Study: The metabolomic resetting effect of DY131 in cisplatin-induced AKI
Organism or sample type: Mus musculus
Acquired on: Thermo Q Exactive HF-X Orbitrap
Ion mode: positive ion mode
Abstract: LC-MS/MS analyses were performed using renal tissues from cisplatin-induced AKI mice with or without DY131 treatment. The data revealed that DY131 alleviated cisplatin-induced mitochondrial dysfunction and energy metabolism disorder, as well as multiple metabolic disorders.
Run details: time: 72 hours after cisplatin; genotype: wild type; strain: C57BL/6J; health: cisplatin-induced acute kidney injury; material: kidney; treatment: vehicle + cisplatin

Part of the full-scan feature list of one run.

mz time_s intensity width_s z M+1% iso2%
85.1 270 2.9e5 19 - - -
210.1 270 2.5e5 4 - - -
190.1 270 1.4e5 4 - - -
226.2 270 1.4e5 12 - - -
110.1 270 1.3e5 21 - - -
252.2 270 8.8e4 6 - - -
233.1 270 2.3e4 11 - - -
278.1 270 3.2e4 10 - - -
498.3 271 3.2e5 5 1 21 -
302.1 271 2.2e5 7 - - -
318.1 271 9.5e4 8 - - -
211.1 272 1.5e4 10 - - -
623.3 273 8.3e4 4 - - -
339.3 274 1.1e5 4 - - -
237.1 274 9.7e4 8 - - -
484.3 274 7.0e4 4 - - -
262.1 274 5.7e4 5 - - -
209.2 274 3.2e4 7 - - -
182.2 274 1.4e4 10 - - -
318.2 275 6.9e4 4 - - -
244.1 276 2.7e5 8 - - -
238.1 276 1.7e5 4 - - -
201.0 276 1.1e5 18 - - -
260.1 276 3.5e4 10 - - -
387.2 276 3.1e4 9 - - -
198.2 276 2.9e4 7 - - -
82.1 276 2.7e4 29 - - -
331.1 276 2.1e4 4 - - -
90.1 277 2.9e5 7 - - -
555.3 277 1.4e5 4 - - -
264.1 277 1.2e5 11 1 17 -
313.3 277 1.0e5 4 - - -
573.3 277 8.4e4 4 - - -
191.1 278 2.4e5 4 - - -
231.1 278 2.2e5 7 - - -
224.1 278 1.8e5 7 - - -
326.2 278 1.5e5 4 - - -
212.1 278 3.0e4 12 - - -
185.0 279 6.5e4 17 - - -
225.0 279 6.0e4 17 - - -
339.0 279 4.2e4 11 - - -
183.1 279 3.8e4 17 - - -
625.4 279 3.3e4 5 - - -
330.2 279 3.3e4 6 - - -
83.1 280 1.7e5 22 - - -
256.1 280 9.0e4 5 1 26 -
98.1 280 7.6e4 39 - - -
168.1 280 7.0e4 9 - - -
645.3 280 5.5e4 7 - - -
528.3 280 4.3e4 4 - - -
139.1 281 1.5e5 12 - - -
621.3 282 4.3e4 6 - - -
155.1 282 3.0e4 6 - - -
226.2 283 1.5e5 7 - - -
373.1 283 7.5e4 6 - - -
131.1 284 1.8e5 6 - - -
107.0 284 1.7e5 5 - - -
149.1 284 1.6e5 5 - - -
399.1 284 5.9e4 5 - - -
419.3 284 2.4e4 20 - - -
74.1 285 3.8e5 4 - - -
251.1 285 1.8e5 5 - - -
266.1 285 1.5e5 5 - - -
91.1 285 1.1e5 5 - - -
275.0 285 1.1e5 4 - - -
148.1 285 9.1e4 22 - - -
316.0 285 7.3e4 4 - - -
160.1 285 6.5e4 5 - - -
241.0 285 6.0e4 13 - - -
199.2 285 5.5e4 6 - - -
80.0 285 4.9e4 8 - - -
155.0 286 3.9e5 5 - - -
158.1 286 3.6e5 3 - - -
175.1 286 3.5e5 3 - - -
229.2 286 2.0e5 7 - - -
288.2 286 1.9e5 5 - - -
146.1 286 1.6e5 6 - - -
163.1 286 1.3e5 6 - - -
252.2 286 1.2e5 8 - - -
170.1 286 3.5e4 19 - - -
225.2 286 3.0e4 17 - - -
256.3 287 5.3e4 9 - - -
209.1 287 5.0e4 11 - - -
257.1 294 3.4e5 5 - - -
190.1 294 2.4e5 8 - - -
176.1 296 2.4e5 6 - - -
306.1 297 1.1e5 4 - - -
247.2 297 2.9e5 9 - - -
254.1 298 1.6e5 5 - - -
232.1 298 1.5e5 6 - - -
162.1 298 1.5e5 5 - - -
144.1 298 1.4e5 21 - - -
115.1 298 6.2e4 14 - - -
298.0 298 6.1e4 15 - - -
173.1 299 3.0e5 6 - - -
271.1 299 2.0e5 6 - - -
189.1 299 1.5e5 5 - - -
255.1 299 1.5e5 5 - - -
72.1 299 1.2e5 4 - - -
331.1 299 9.7e4 4 - - -
